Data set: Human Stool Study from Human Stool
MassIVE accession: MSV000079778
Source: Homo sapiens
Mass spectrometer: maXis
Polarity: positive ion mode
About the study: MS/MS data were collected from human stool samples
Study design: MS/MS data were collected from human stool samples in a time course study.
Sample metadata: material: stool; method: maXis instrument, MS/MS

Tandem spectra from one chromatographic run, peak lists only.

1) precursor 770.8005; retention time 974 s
mz,intensity
137.932,6
148.972,5
158.953,21
226.935,100
227.938,14
280.887,6
294.917,11
308.875,5
362.899,15
362.963,5
430.886,11
448.184,5
498.861,6
500.116,7

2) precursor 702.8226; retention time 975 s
mz,intensity
143.059,11
144.071,13
158.951,29
166.079,12
167.081,12
177.102,20
223.177,11
226.937,100
227.942,17
254.136,12
280.878,16
287.139,11
306.879,12
362.907,17

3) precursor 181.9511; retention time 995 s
mz,intensity
70.966,8
92.966,9
95.970,9
97.969,100
97.990,8
100.932,24
101.953,14
113.966,40
126.969,8
128.939,8
138.961,8
141.958,33
169.067,9
172.969,8

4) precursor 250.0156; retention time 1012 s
mz,intensity
109.066,11
113.965,28
115.959,100
123.056,13
123.986,12
133.967,32
156.893,11
165.003,14
166.949,11
167.913,16
177.987,11
181.936,12
192.916,13
226.923,12

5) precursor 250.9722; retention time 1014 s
mz,intensity
92.943,11
93.037,12
104.054,12
113.941,11
115.959,100
117.959,21
117.996,15
128.984,13
131.976,16
133.968,33
152.960,14
178.925,11
224.925,11
247.873,11
